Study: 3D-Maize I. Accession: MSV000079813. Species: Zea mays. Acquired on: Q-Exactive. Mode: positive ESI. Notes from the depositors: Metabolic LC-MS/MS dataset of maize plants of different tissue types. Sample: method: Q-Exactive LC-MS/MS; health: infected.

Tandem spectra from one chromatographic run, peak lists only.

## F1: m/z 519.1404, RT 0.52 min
* 446.1296 -> 16
* 371.0941 -> 13
* 359.0656 -> 22
* 346.9987 -> 21
* 341.0535 -> 7
* 317.0814 -> 26
* 299.0721 -> 8
* 251.0502 -> 8
* 210.0244 -> 13
* 208.9988 -> 9
* 205.0035 -> 7
* 196.0457 -> 50
* 184.0733 -> 100
* 179.0510 -> 20
* 177.0326 -> 48
* 171.0135 -> 67
* 130.0518 -> 23
* 104.1084 -> 13

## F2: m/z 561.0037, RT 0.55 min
* 404.9967 -> 29
* 387.9926 -> 5
* 386.9871 -> 31
* 368.9810 -> 5
* 365.1114 -> 9
* 343.0029 -> 8
* 267.0028 -> 12
* 249.9999 -> 8
* 248.9916 -> 100
* 231.9878 -> 3
* 230.9812 -> 52
* 223.0157 -> 7
* 212.9735 -> 10
* 206.0069 -> 5
* 205.0020 -> 97
* 187.9970 -> 3
* 186.9914 -> 78
* 161.0143 -> 10

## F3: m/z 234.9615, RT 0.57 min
* 230.9812 -> 100
* 213.9248 -> 8
* 211.9436 -> 35
* 205.0017 -> 64
* 194.0003 -> 18
* 193.9308 -> 30
* 188.9267 -> 9
* 186.9914 -> 59
* 177.0090 -> 9
* 161.0230 -> 8
* 158.9964 -> 38
* 145.0664 -> 8
* 144.1032 -> 8
* 140.9875 -> 9
* 124.9997 -> 30
* 113.9653 -> 9
* 86.0611 -> 8
* 78.9570 -> 22

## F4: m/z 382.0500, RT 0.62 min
* 220.1216 -> 100
* 213.0387 -> 53
* 202.1105 -> 49
* 185.0435 -> 51
* 136.0628 -> 59
* 85.0297 -> 76

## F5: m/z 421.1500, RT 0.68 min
* 242.0659 -> 18
* 233.0073 -> 3
* 225.0591 -> 16
* 224.0554 -> 100
* 224.0347 -> 5
* 197.0668 -> 8
* 196.0605 -> 61
* 181.0370 -> 13
* 179.0508 -> 5
* 162.0238 -> 3
* 153.0568 -> 5
* 137.0472 -> 5

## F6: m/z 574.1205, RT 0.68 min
* 574.1164 -> 100
* 412.0720 -> 30
* 409.0804 -> 10
* 381.0888 -> 6
* 365.1108 -> 10
* 357.0190 -> 11
* 263.0072 -> 38
* 244.9992 -> 12
* 237.0334 -> 8
* 233.0052 -> 9
* 219.0196 -> 19
* 205.0054 -> 9
* 192.9934 -> 5
* 192.2162 -> 5
* 182.2364 -> 6
* 179.0510 -> 7

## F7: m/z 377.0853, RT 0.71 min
* 377.0847 -> 100
* 309.0905 -> 3
* 300.0734 -> 3
* 233.0284 -> 3
* 219.0201 -> 3
* 215.0551 -> 4
* 199.0629 -> 5
* 197.0440 -> 3
* 180.0313 -> 3
* 163.0413 -> 17
* 155.0728 -> 3
* 144.0825 -> 3
* 140.0477 -> 3
* 127.0399 -> 3
* 125.0247 -> 3
* 120.0825 -> 3
* 116.9646 -> 5
* 97.0297 -> 4

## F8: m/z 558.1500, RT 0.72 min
* 558.1437 -> 99
* 396.0999 -> 31
* 394.1118 -> 13
* 393.0982 -> 63
* 393.0548 -> 11
* 275.2960 -> 6
* 263.0111 -> 6
* 248.9025 -> 6
* 234.9912 -> 6
* 232.0544 -> 7
* 231.0479 -> 100
* 219.0207 -> 13
* 213.0406 -> 32
* 203.0558 -> 31
* 185.0437 -> 14
* 181.8454 -> 6
* 177.8562 -> 6

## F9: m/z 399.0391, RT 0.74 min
* 367.0219 -> 26
* 341.0352 -> 30
* 323.0259 -> 32
* 297.0453 -> 37
* 279.0338 -> 33
* 263.0074 -> 100
* 247.0335 -> 28
* 244.9967 -> 51
* 225.0643 -> 25
* 219.0174 -> 40
* 211.0219 -> 31
* 205.0019 -> 34
* 203.0402 -> 52
* 186.9917 -> 41
* 185.0321 -> 26
* 177.0606 -> 50
* 173.0145 -> 25
* 159.0503 -> 74

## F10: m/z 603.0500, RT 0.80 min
* 415.0270 -> 37
* 407.4578 -> 6
* 354.0657 -> 5
* 352.6792 -> 6
* 346.6583 -> 5
* 264.0142 -> 7
* 263.0079 -> 100
* 244.9967 -> 48
* 237.0295 -> 9
* 219.0177 -> 61
* 201.0078 -> 38
* 196.8895 -> 6
* 175.0307 -> 10
* 173.0135 -> 5

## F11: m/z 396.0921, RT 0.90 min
* 396.0904 -> 100
* 380.0109 -> 11
* 379.0093 -> 7
* 330.9833 -> 30
* 297.1057 -> 6
* 294.9815 -> 29
* 275.9968 -> 8
* 253.9749 -> 12
* 252.9668 -> 77
* 234.9933 -> 23
* 234.0404 -> 24
* 210.9588 -> 8
* 198.9724 -> 5
* 185.0440 -> 8
* 164.0357 -> 7
* 103.8635 -> 7

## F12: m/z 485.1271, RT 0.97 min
* 485.1264 -> 100
* 399.4348 -> 8
* 366.0823 -> 8
* 317.0873 -> 20
* 224.2645 -> 6
* 78.1036 -> 6

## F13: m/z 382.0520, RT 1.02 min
* 298.3525 -> 6
* 231.0518 -> 10
* 221.0444 -> 12
* 207.0292 -> 100
* 185.0447 -> 30
* 163.0406 -> 14
* 144.0827 -> 5

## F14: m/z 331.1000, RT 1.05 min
* 331.1000 -> 100
* 287.1137 -> 16
* 170.0549 -> 4
* 169.0516 -> 48
* 169.0362 -> 10
* 168.0657 -> 29
* 168.0293 -> 34
* 167.0724 -> 4
* 151.0396 -> 4
* 125.0612 -> 21
* 111.0456 -> 18
* 110.0614 -> 28
* 87.0450 -> 3
* 86.0975 -> 6
* 85.0295 -> 6
* 81.0347 -> 4

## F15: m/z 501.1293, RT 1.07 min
* 372.0873 -> 4
* 261.0577 -> 16
* 224.0592 -> 4
* 207.0459 -> 4
* 190.0377 -> 7
* 189.0330 -> 100
* 177.0344 -> 7
* 171.0242 -> 5
* 166.0522 -> 15
* 162.0232 -> 7
* 143.0291 -> 32
* 139.0403 -> 5
* 138.0565 -> 20
* 137.0612 -> 22
* 116.0182 -> 5
* 104.0179 -> 20
* 86.0072 -> 13
* 76.0229 -> 14

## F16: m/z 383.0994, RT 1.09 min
* 383.0975 -> 100
* 327.7203 -> 4
* 291.2118 -> 4
* 221.0454 -> 15
* 208.0350 -> 5
* 207.0291 -> 70
* 185.0449 -> 24
* 180.0377 -> 4
* 177.0555 -> 4
* 163.0411 -> 9
* 151.0403 -> 6
* 147.0454 -> 7
* 128.1102 -> 4
* 119.0664 -> 4

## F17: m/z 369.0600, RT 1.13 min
* 207.0673 -> 2
* 179.0358 -> 2
* 178.0593 -> 12
* 177.0547 -> 100
* 166.0495 -> 10
* 166.0387 -> 2
* 163.0412 -> 7
* 162.0576 -> 6
* 147.0458 -> 6
* 145.0283 -> 27
* 138.0568 -> 6
* 117.0350 -> 6
* 85.0297 -> 5

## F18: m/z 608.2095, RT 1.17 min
* 206.1023 -> 3
* 205.0971 -> 33
* 189.0738 -> 13
* 188.0707 -> 100
* 147.0642 -> 2
* 146.0601 -> 21

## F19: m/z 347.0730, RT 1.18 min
* 301.1289 -> 4
* 283.9889 -> 2
* 279.0750 -> 17
* 190.2215 -> 2
* 185.0804 -> 3
* 177.0099 -> 3
* 170.0542 -> 5
* 169.0495 -> 100
* 168.7884 -> 2
* 151.0404 -> 5
* 136.0632 -> 2
* 127.0409 -> 3
* 125.0598 -> 26
* 111.0456 -> 12
* 90.9973 -> 2
* 85.0297 -> 8

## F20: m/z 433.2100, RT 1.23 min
* 433.2082 -> 31
* 389.1841 -> 6
* 272.1161 -> 9
* 271.0645 -> 9
* 217.1081 -> 12
* 208.0630 -> 3
* 173.0812 -> 18
* 156.0758 -> 9
* 155.0703 -> 100
* 129.0557 -> 3
* 127.0770 -> 2
* 111.0444 -> 11
* 83.0505 -> 8

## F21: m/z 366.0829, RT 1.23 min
* 366.0783 -> 100
* 271.1104 -> 3
* 204.0592 -> 4
* 204.0294 -> 15
* 203.0526 -> 29
* 185.0421 -> 19

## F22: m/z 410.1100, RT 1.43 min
* 410.1060 -> 100
* 399.0010 -> 2
* 367.1056 -> 2
* 290.1196 -> 2
* 248.0530 -> 45
* 247.0460 -> 2
* 230.0440 -> 4
* 203.0549 -> 3
* 185.0448 -> 18
* 177.0580 -> 2
* 145.8957 -> 2
* 114.1144 -> 2
* 97.9027 -> 2
* 89.0381 -> 2

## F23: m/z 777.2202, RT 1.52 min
* 242.0662 -> 28
* 225.0589 -> 14
* 224.0555 -> 100
* 224.0349 -> 4
* 212.0556 -> 43
* 208.0622 -> 4
* 197.0652 -> 4
* 196.0603 -> 77
* 195.0504 -> 9
* 194.0449 -> 100
* 181.0367 -> 13
* 178.0495 -> 13
* 167.0547 -> 4
* 166.0499 -> 89
* 153.0560 -> 4
* 138.0556 -> 3
* 137.0486 -> 3
* 123.0452 -> 4

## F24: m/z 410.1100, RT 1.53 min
* 410.1059 -> 100
* 395.0859 -> 2
* 367.1011 -> 9
* 290.0618 -> 1
* 249.0605 -> 5
* 248.0530 -> 32
* 245.0393 -> 1
* 219.7840 -> 1
* 203.0553 -> 2
* 195.7791 -> 1
* 185.9993 -> 1
* 185.0421 -> 12
* 163.0408 -> 1
* 85.0295 -> 1

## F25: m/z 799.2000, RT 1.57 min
* 682.2678 -> 4
* 532.8890 -> 3
* 495.0955 -> 6
* 427.1067 -> 24
* 426.1004 -> 100
* 396.0974 -> 17
* 312.0457 -> 3
* 232.0531 -> 4
* 231.0476 -> 39
* 203.0556 -> 18
* 192.0608 -> 3
* 191.0570 -> 7
* 186.0481 -> 5
* 185.0421 -> 83

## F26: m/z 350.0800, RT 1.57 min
* 350.0847 -> 100
* 291.0020 -> 1
* 287.0590 -> 2
* 286.7688 -> 1
* 249.7737 -> 1
* 189.0361 -> 1
* 188.0318 -> 13
* 185.0444 -> 5
* 144.0817 -> 1
* 85.0300 -> 1

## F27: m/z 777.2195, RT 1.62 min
* 242.0658 -> 25
* 225.0625 -> 12
* 224.0553 -> 100
* 224.0345 -> 5
* 212.0554 -> 32
* 208.0639 -> 4
* 197.0639 -> 6
* 196.0606 -> 66
* 195.0483 -> 9
* 194.0448 -> 93
* 181.0370 -> 11
* 178.0499 -> 10
* 167.0534 -> 7
* 166.0499 -> 76
* 153.0567 -> 5
* 138.0566 -> 4
* 137.0485 -> 4
* 123.0455 -> 4

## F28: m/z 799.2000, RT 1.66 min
* 427.1031 -> 19
* 426.1007 -> 100
* 396.0907 -> 13
* 296.0669 -> 5
* 246.0403 -> 2
* 239.9993 -> 2
* 231.0477 -> 38
* 209.9871 -> 4
* 203.0525 -> 16
* 191.0554 -> 11
* 186.0477 -> 3
* 185.0422 -> 69
* 166.0515 -> 5
* 163.0405 -> 2

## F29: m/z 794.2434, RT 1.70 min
* 426.0999 -> 10
* 243.0692 -> 8
* 242.0658 -> 53
* 225.0592 -> 9
* 224.0553 -> 100
* 224.0347 -> 5
* 224.0255 -> 3
* 212.0552 -> 13
* 197.0666 -> 5
* 196.0605 -> 56
* 194.0451 -> 16
* 185.0446 -> 5
* 181.0369 -> 11
* 166.0499 -> 16
* 153.0566 -> 5
* 137.0488 -> 3
* 85.0297 -> 4

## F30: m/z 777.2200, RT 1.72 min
* 242.0658 -> 27
* 225.0591 -> 13
* 224.0554 -> 100
* 213.0593 -> 4
* 212.0555 -> 35
* 197.0636 -> 6
* 196.0606 -> 59
* 195.0486 -> 9
* 194.0449 -> 86
* 181.0370 -> 10
* 178.0500 -> 7
* 167.0534 -> 7
* 166.0500 -> 80
* 153.0545 -> 4
* 138.0550 -> 4
* 137.0470 -> 4
* 123.0442 -> 4
* 110.0606 -> 3

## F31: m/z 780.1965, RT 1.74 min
* 427.1040 -> 20
* 426.1007 -> 100
* 410.1109 -> 6
* 264.0500 -> 4
* 231.0475 -> 32
* 225.0617 -> 7
* 224.0553 -> 13
* 212.0589 -> 5
* 203.0526 -> 14
* 197.0657 -> 5
* 196.0615 -> 12
* 194.0453 -> 17
* 191.0554 -> 12
* 185.0421 -> 59
* 178.0524 -> 5
* 166.0499 -> 16
* 163.0413 -> 6
* 85.0299 -> 6

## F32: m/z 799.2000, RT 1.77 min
* 495.0896 -> 4
* 428.1068 -> 3
* 427.1035 -> 18
* 426.1005 -> 100
* 426.0458 -> 5
* 409.1036 -> 2
* 396.0909 -> 12
* 296.0641 -> 2
* 291.9925 -> 2
* 231.0478 -> 36
* 209.9865 -> 4
* 203.0524 -> 11
* 191.0552 -> 11
* 186.0474 -> 4
* 185.0422 -> 57
* 163.0404 -> 4

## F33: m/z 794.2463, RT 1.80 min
* 442.0840 -> 2
* 426.1020 -> 11
* 243.0693 -> 7
* 242.0658 -> 55
* 242.0426 -> 3
* 231.0510 -> 3
* 225.0591 -> 15
* 224.0554 -> 100
* 224.0248 -> 3
* 212.0554 -> 10
* 197.0640 -> 6
* 196.0605 -> 55
* 194.0451 -> 15
* 185.0421 -> 6
* 181.0372 -> 9
* 166.0500 -> 17
* 153.0548 -> 4
* 137.0487 -> 3

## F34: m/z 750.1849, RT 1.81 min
* 397.0941 -> 20
* 396.0901 -> 95
* 396.0170 -> 3
* 379.0887 -> 5
* 378.0884 -> 5
* 377.0844 -> 22
* 232.0507 -> 5
* 231.0475 -> 65
* 216.0268 -> 5
* 212.0583 -> 3
* 203.0526 -> 18
* 195.0509 -> 3
* 194.0476 -> 7
* 186.0484 -> 7
* 185.0421 -> 100
* 167.0556 -> 3
* 166.0500 -> 6
* 163.0390 -> 9

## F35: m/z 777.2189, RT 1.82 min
* 243.0686 -> 3
* 242.0657 -> 26
* 225.0588 -> 13
* 224.0553 -> 100
* 213.0589 -> 3
* 212.0553 -> 30
* 197.0636 -> 5
* 196.0604 -> 49
* 195.0483 -> 8
* 194.0448 -> 77
* 181.0370 -> 10
* 178.0498 -> 5
* 167.0535 -> 6
* 166.0499 -> 61
* 163.0391 -> 3
* 153.0546 -> 4
* 137.0473 -> 3
* 123.0443 -> 4

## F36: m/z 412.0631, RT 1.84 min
* 412.0688 -> 38
* 301.1432 -> 9
* 249.0611 -> 14
* 203.0538 -> 17
* 185.0423 -> 100
* 177.0570 -> 40
* 176.0344 -> 34
* 163.0397 -> 13
* 145.0295 -> 13
* 143.1491 -> 8
* 131.9947 -> 8
* 87.0451 -> 10
* 85.0295 -> 12

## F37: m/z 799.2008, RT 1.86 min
* 495.0951 -> 3
* 428.1150 -> 3
* 427.1042 -> 22
* 426.1006 -> 100
* 426.0193 -> 3
* 409.1045 -> 3
* 397.1004 -> 3
* 396.0899 -> 21
* 266.9870 -> 3
* 246.0404 -> 2
* 232.0536 -> 2
* 231.0477 -> 41
* 209.9879 -> 3
* 203.0528 -> 13
* 191.0555 -> 10
* 186.0484 -> 4
* 185.0421 -> 65
* 166.0522 -> 3

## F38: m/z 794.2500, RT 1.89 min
* 426.1070 -> 2
* 243.0692 -> 6
* 242.0658 -> 47
* 242.0313 -> 2
* 225.0592 -> 11
* 224.0553 -> 100
* 224.0346 -> 5
* 224.0250 -> 3
* 212.0555 -> 13
* 197.0638 -> 6
* 196.0605 -> 59
* 194.0448 -> 19
* 181.0371 -> 11
* 166.0500 -> 18
* 153.0546 -> 5
* 137.0472 -> 3
* 85.0291 -> 4

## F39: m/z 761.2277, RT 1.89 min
* 389.1337 -> 4
* 357.1115 -> 2
* 242.0658 -> 4
* 226.0710 -> 9
* 224.0553 -> 20
* 212.0552 -> 7
* 209.0642 -> 7
* 208.0604 -> 54
* 197.0641 -> 4
* 196.0605 -> 35
* 194.0448 -> 15
* 193.0402 -> 2
* 181.0394 -> 3
* 180.0655 -> 6
* 179.0532 -> 11
* 178.0499 -> 100
* 166.0499 -> 12
* 150.0551 -> 11

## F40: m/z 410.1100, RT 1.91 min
* 410.1057 -> 100
* 391.2032 -> 1
* 368.2311 -> 1
* 249.0559 -> 4
* 248.0530 -> 30
* 248.0292 -> 1
* 230.0456 -> 3
* 203.0526 -> 8
* 185.0419 -> 14
* 176.0325 -> 1
* 166.0513 -> 1
* 85.0296 -> 2

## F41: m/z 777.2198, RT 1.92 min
* 242.0658 -> 24
* 225.0591 -> 14
* 224.0553 -> 100
* 213.0590 -> 4
* 212.0553 -> 40
* 208.0603 -> 7
* 197.0639 -> 6
* 196.0605 -> 68
* 195.0483 -> 11
* 194.0448 -> 100
* 181.0369 -> 13
* 178.0498 -> 9
* 167.0534 -> 8
* 166.0499 -> 90
* 153.0544 -> 7
* 138.0552 -> 4
* 137.0473 -> 4
* 123.0442 -> 5

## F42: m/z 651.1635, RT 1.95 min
* 427.1030 -> 23
* 426.1005 -> 100
* 409.1013 -> 2
* 248.0553 -> 5
* 246.0396 -> 2
* 232.0535 -> 4
* 231.0476 -> 38
* 218.0443 -> 2
* 203.0523 -> 14
* 191.0555 -> 16
* 186.0483 -> 7
* 185.0422 -> 66

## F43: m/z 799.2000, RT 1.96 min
* 428.1122 -> 3
* 427.1036 -> 20
* 426.1004 -> 100
* 426.0195 -> 3
* 410.1097 -> 3
* 409.1049 -> 3
* 396.0913 -> 16
* 296.0659 -> 3
* 266.9860 -> 3
* 246.0378 -> 3
* 232.0508 -> 4
* 231.0474 -> 49
* 218.0422 -> 3
* 203.0525 -> 19
* 191.0551 -> 13
* 186.0455 -> 5
* 185.0421 -> 82
* 169.0493 -> 3

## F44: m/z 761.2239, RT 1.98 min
* 242.0657 -> 4
* 226.0710 -> 15
* 225.0589 -> 3
* 224.0553 -> 17
* 212.0552 -> 6
* 209.0638 -> 8
* 208.0604 -> 73
* 197.0638 -> 4
* 196.0605 -> 38
* 194.0448 -> 16
* 180.0660 -> 6
* 179.0533 -> 11
* 178.0499 -> 100
* 166.0499 -> 12
* 150.0550 -> 9

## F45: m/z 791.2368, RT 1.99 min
* 242.0659 -> 6
* 227.0742 -> 2
* 226.0710 -> 21
* 225.0587 -> 3
* 224.0553 -> 23
* 209.0639 -> 10
* 208.0604 -> 100
* 196.0604 -> 13
* 193.0372 -> 3
* 181.0369 -> 2
* 180.0655 -> 10
* 178.0499 -> 6

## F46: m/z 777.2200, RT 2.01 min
* 242.0657 -> 23
* 225.0592 -> 13
* 224.0553 -> 100
* 212.0553 -> 34
* 208.0604 -> 8
* 197.0639 -> 7
* 196.0605 -> 66
* 195.0484 -> 10
* 194.0448 -> 97
* 181.0369 -> 13
* 178.0498 -> 9
* 167.0534 -> 8
* 166.0499 -> 91
* 153.0544 -> 6
* 138.0552 -> 4
* 137.0472 -> 7
* 123.0443 -> 5
* 110.0604 -> 5

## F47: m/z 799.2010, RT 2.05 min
* 428.1059 -> 3
* 427.1037 -> 22
* 426.1004 -> 100
* 409.0980 -> 3
* 397.0934 -> 3
* 396.0899 -> 15
* 246.0371 -> 3
* 232.0503 -> 4
* 231.0474 -> 46
* 218.0425 -> 3
* 203.0526 -> 17
* 191.0553 -> 13
* 186.0455 -> 5
* 185.0420 -> 76
* 169.0472 -> 2

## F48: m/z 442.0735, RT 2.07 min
* 442.0746 -> 74
* 425.0743 -> 4
* 296.0121 -> 12
* 278.0007 -> 5
* 259.0452 -> 4
* 240.0203 -> 4
* 224.0248 -> 4
* 207.0307 -> 3
* 206.0420 -> 36
* 195.0315 -> 5
* 186.0488 -> 11
* 185.0419 -> 100
* 178.0500 -> 22
* 166.0503 -> 7
* 127.0401 -> 4
* 123.1176 -> 5
* 85.0295 -> 6
* 84.9612 -> 12

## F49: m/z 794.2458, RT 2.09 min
* 243.0693 -> 6
* 242.0658 -> 49
* 225.0592 -> 13
* 224.0553 -> 100
* 212.0553 -> 10
* 197.0638 -> 6
* 196.0605 -> 60
* 194.0448 -> 18
* 181.0370 -> 10
* 166.0499 -> 16
* 164.0339 -> 2
* 153.0546 -> 5
* 137.0471 -> 3

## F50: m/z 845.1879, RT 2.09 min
* 543.5648 -> 2
* 493.2858 -> 3
* 444.0821 -> 8
* 443.0806 -> 21
* 442.0741 -> 100
* 409.0978 -> 3
* 300.0421 -> 3
* 224.0571 -> 3
* 206.0453 -> 13
* 196.0620 -> 3
* 185.0418 -> 25
* 177.0560 -> 2
* 128.0960 -> 2
* 79.9581 -> 2

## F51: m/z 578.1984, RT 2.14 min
* 578.1938 -> 4
* 343.1490 -> 7
* 342.1447 -> 27
* 326.1211 -> 3
* 325.1180 -> 11
* 267.1119 -> 3
* 214.0709 -> 9
* 204.0849 -> 15
* 203.0815 -> 100
* 177.0546 -> 15
* 158.0816 -> 3
* 157.0760 -> 29
* 150.0548 -> 5
* 145.0758 -> 4
* 145.0283 -> 3
* 140.0706 -> 8
* 138.0551 -> 4
* 130.0651 -> 5

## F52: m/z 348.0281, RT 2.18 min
* 325.0117 -> 15
* 307.0009 -> 18
* 285.9852 -> 9
* 283.9845 -> 8
* 265.9745 -> 32
* 255.9901 -> 49
* 243.9786 -> 9
* 239.9958 -> 44
* 237.9799 -> 21
* 221.9846 -> 15
* 212.9872 -> 11
* 212.0011 -> 21
* 210.9872 -> 11
* 209.9848 -> 100
* 200.0035 -> 9
* 181.9898 -> 47
* 151.9794 -> 19
* 95.0496 -> 8

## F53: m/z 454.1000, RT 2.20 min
* 454.0949 -> 27
* 425.0719 -> 91
* 286.0251 -> 10
* 280.0171 -> 13
* 268.0168 -> 17
* 262.0108 -> 56
* 259.0425 -> 26
* 258.0327 -> 14
* 246.0390 -> 7
* 239.0890 -> 41
* 231.0470 -> 23
* 213.0367 -> 100
* 191.0549 -> 27
* 169.0473 -> 31
* 166.0521 -> 15
* 161.0229 -> 7
* 102.9714 -> 7
* 84.9610 -> 18

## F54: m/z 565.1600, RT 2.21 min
* 529.1448 -> 17
* 511.1229 -> 40
* 481.1122 -> 24
* 469.1113 -> 18
* 427.1030 -> 47
* 409.0916 -> 57
* 397.0917 -> 27
* 391.0814 -> 38
* 380.0840 -> 22
* 379.0812 -> 73
* 361.0700 -> 18
* 349.0701 -> 50
* 337.0703 -> 33
* 325.0700 -> 49
* 307.0598 -> 34
* 295.0594 -> 40
* 194.0449 -> 38
* 166.0498 -> 100

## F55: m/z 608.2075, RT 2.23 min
* 373.1594 -> 7
* 372.1553 -> 28
* 356.1320 -> 3
* 355.1282 -> 11
* 309.1235 -> 2
* 297.1227 -> 3
* 295.1074 -> 2
* 244.0813 -> 3
* 204.0849 -> 13
* 203.0815 -> 100
* 170.0812 -> 20
* 158.0794 -> 4
* 157.0761 -> 30
* 155.0594 -> 2
* 130.0652 -> 5

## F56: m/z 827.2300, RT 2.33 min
* 440.1164 -> 34
* 410.1024 -> 33
* 409.0979 -> 100
* 379.0877 -> 39
* 246.0369 -> 24
* 231.0471 -> 31
* 230.0421 -> 12
* 186.0498 -> 15
* 185.0420 -> 32
* 169.0470 -> 21
* 157.0474 -> 15
* 141.0524 -> 10
* 128.0444 -> 11
* 125.0213 -> 14
* 113.0211 -> 19
* 97.0265 -> 15
* 96.0196 -> 13
* 95.0108 -> 11

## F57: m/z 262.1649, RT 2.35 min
* 258.0321 -> 3
* 241.0034 -> 3
* 202.1095 -> 9
* 178.0513 -> 3
* 173.0825 -> 3
* 172.0988 -> 4
* 158.0810 -> 39
* 155.0718 -> 3
* 125.0973 -> 3
* 123.1179 -> 4
* 123.0813 -> 3
* 120.9809 -> 15
* 111.0454 -> 3
* 102.9707 -> 33
* 102.0928 -> 3
* 87.0454 -> 8
* 85.0296 -> 3
* 84.9603 -> 100

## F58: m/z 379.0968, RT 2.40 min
* 379.0997 -> 100
* 336.1190 -> 6
* 335.1103 -> 33
* 293.1049 -> 7
* 271.0461 -> 3
* 202.1094 -> 3
* 169.0474 -> 20
* 157.0473 -> 14
* 143.0957 -> 5
* 141.0540 -> 13
* 128.0459 -> 8
* 127.0379 -> 6
* 125.0223 -> 7
* 113.0212 -> 11
* 97.0275 -> 15
* 96.0189 -> 10
* 95.0108 -> 11
* 91.0556 -> 7

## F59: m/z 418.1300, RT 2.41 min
* 238.0743 -> 2
* 225.0627 -> 8
* 224.0553 -> 8
* 221.1173 -> 4
* 197.0638 -> 11
* 196.0605 -> 100
* 194.0448 -> 16
* 182.0402 -> 3
* 181.0370 -> 22
* 167.0700 -> 3
* 166.0500 -> 8
* 164.0343 -> 4
* 153.0546 -> 10
* 152.0727 -> 3
* 137.0473 -> 13
* 125.0601 -> 3
* 87.0447 -> 2
* 85.0290 -> 3

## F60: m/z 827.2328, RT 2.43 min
* 440.1161 -> 28
* 410.1028 -> 32
* 409.0977 -> 100
* 379.0873 -> 39
* 246.0371 -> 26
* 231.0473 -> 28
* 230.0423 -> 13
* 186.0497 -> 13
* 185.0421 -> 32
* 169.0471 -> 23
* 157.0471 -> 15
* 141.0521 -> 12
* 128.0447 -> 13
* 125.0210 -> 12
* 113.0213 -> 15
* 97.0265 -> 14
* 96.0187 -> 14
* 95.0108 -> 11

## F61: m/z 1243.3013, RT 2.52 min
* 634.1453 -> 29
* 633.1425 -> 100
* 331.0997 -> 17
* 325.0370 -> 3
* 324.0291 -> 4
* 303.0545 -> 3

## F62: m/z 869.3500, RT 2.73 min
* 730.3018 -> 6
* 713.2905 -> 3
* 682.2634 -> 11
* 680.2589 -> 5
* 357.1511 -> 6
* 351.1620 -> 9
* 339.1379 -> 3
* 334.1480 -> 27
* 333.1443 -> 100
* 315.1381 -> 3
* 289.1231 -> 6
* 287.0585 -> 3
* 273.1242 -> 12
* 257.1324 -> 3
* 204.0655 -> 27
* 172.0401 -> 3
* 166.0888 -> 6
* 136.0772 -> 5

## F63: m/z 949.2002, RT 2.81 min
* 761.1232 -> 3
* 502.1136 -> 21
* 501.0996 -> 100
* 473.1074 -> 3
* 472.0904 -> 23
* 471.0898 -> 88
* 339.0526 -> 11
* 338.0445 -> 5
* 309.0397 -> 5
* 308.0323 -> 4
* 287.0610 -> 3
* 185.0443 -> 11
* 86.9896 -> 3

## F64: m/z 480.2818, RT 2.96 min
* 438.2221 -> 13
* 437.2142 -> 100
* 318.0680 -> 40
* 317.0721 -> 24
* 231.0542 -> 26
* 209.0840 -> 20
* 197.1931 -> 25
* 179.1823 -> 47
* 163.0414 -> 45
* 145.0520 -> 35
* 127.0409 -> 84
* 123.1187 -> 47
* 109.1030 -> 27
* 109.0300 -> 28
* 105.0200 -> 69
* 97.0301 -> 29
* 95.0872 -> 26
* 85.0300 -> 64

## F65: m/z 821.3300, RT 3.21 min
* 627.2507 -> 9
* 506.1975 -> 6
* 357.1464 -> 14
* 325.1204 -> 8
* 304.1420 -> 19
* 303.1336 -> 73
* 286.1307 -> 9
* 285.1234 -> 100
* 243.1129 -> 33
* 204.0658 -> 60
* 177.0563 -> 8
* 172.0406 -> 5
* 166.0875 -> 11
* 137.0251 -> 4
* 133.9528 -> 4
* 109.0299 -> 4
* 86.0975 -> 5

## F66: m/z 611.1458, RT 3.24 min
* 307.0840 -> 3
* 304.0533 -> 16
* 303.0497 -> 98
* 303.0175 -> 5
* 288.0619 -> 6
* 287.0546 -> 30
* 181.0519 -> 2
* 164.0442 -> 8
* 163.0390 -> 100
* 147.0449 -> 3
* 145.0293 -> 3
* 135.0453 -> 2
* 127.0401 -> 2
* 109.0300 -> 2
* 85.0290 -> 15

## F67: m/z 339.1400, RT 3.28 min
* 276.1633 -> 2
* 229.1438 -> 4
* 218.0844 -> 3
* 193.0972 -> 4
* 177.0545 -> 12
* 176.0728 -> 3
* 164.0707 -> 5
* 158.0601 -> 10
* 148.0776 -> 8
* 148.0475 -> 11
* 147.0441 -> 100
* 145.0303 -> 4
* 137.0598 -> 5
* 136.0776 -> 3
* 119.0496 -> 5
* 109.1015 -> 4
* 91.0555 -> 3

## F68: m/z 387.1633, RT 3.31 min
* 344.1820 -> 25
* 343.1728 -> 100
* 325.1683 -> 8
* 301.1640 -> 10
* 271.0471 -> 7
* 227.0554 -> 7
* 207.0675 -> 9
* 202.1097 -> 8
* 201.0589 -> 6
* 173.0827 -> 6
* 166.0522 -> 46
* 163.0405 -> 7
* 155.0702 -> 46
* 145.0508 -> 7
* 123.1180 -> 18
* 111.0454 -> 8
* 99.0454 -> 9
* 81.0709 -> 9

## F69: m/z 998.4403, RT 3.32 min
* 836.3950 -> 5
* 675.3475 -> 11
* 674.3331 -> 30
* 656.3300 -> 10
* 599.3066 -> 6
* 529.2892 -> 5
* 528.2825 -> 34
* 527.2782 -> 100
* 509.2715 -> 6
* 458.2084 -> 18
* 424.2555 -> 8
* 356.1948 -> 16
* 355.1845 -> 5
* 275.2057 -> 11
* 270.1083 -> 13
* 231.0457 -> 6
* 168.0863 -> 6
* 130.0514 -> 4

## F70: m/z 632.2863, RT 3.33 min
* 557.2599 -> 6
* 486.2347 -> 32
* 485.2312 -> 100
* 467.2198 -> 27
* 365.1937 -> 6
* 364.1946 -> 30
* 357.1536 -> 14
* 321.1570 -> 17
* 308.0948 -> 6
* 289.1847 -> 15
* 233.0623 -> 15
* 231.0458 -> 5
* 181.0616 -> 6
* 179.0492 -> 23
* 177.0346 -> 10
* 162.0223 -> 22
* 145.0623 -> 8
* 76.0229 -> 16

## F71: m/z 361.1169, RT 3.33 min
* 361.1165 -> 100
* 284.6884 -> 4
* 202.1105 -> 16
* 199.0572 -> 6
* 198.0525 -> 86
* 174.9708 -> 10
* 169.0276 -> 3
* 145.0508 -> 4
* 143.0958 -> 3
* 123.1185 -> 12
* 119.0873 -> 3
* 102.0928 -> 3
* 99.0454 -> 3
* 93.0711 -> 3
* 87.0455 -> 2
* 85.0296 -> 5
* 84.0819 -> 4
* 81.0711 -> 13

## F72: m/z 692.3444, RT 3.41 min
* 617.3128 -> 9
* 546.3071 -> 8
* 545.2996 -> 26
* 528.2925 -> 40
* 527.2794 -> 100
* 435.2372 -> 10
* 425.2439 -> 10
* 407.2411 -> 14
* 368.2557 -> 9
* 332.2097 -> 10
* 276.2087 -> 8
* 275.2001 -> 51
* 231.0462 -> 11
* 163.1124 -> 11
* 159.1195 -> 8
* 145.0623 -> 11
* 95.0866 -> 10
* 83.0864 -> 8

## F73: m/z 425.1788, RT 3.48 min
* 381.1897 -> 4
* 338.3107 -> 13
* 290.0616 -> 16
* 289.0529 -> 100
* 280.1050 -> 4
* 245.0663 -> 18
* 227.0561 -> 3
* 185.0443 -> 6
* 164.0220 -> 3
* 153.0923 -> 3
* 123.1181 -> 6
* 85.0297 -> 4
* 81.0710 -> 6

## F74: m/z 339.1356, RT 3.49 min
* 195.1400 -> 2
* 193.0991 -> 2
* 177.0545 -> 15
* 176.0943 -> 8
* 148.0475 -> 11
* 147.0441 -> 100
* 145.0302 -> 5
* 137.0610 -> 5
* 123.1184 -> 4
* 119.0507 -> 7
* 81.0711 -> 5
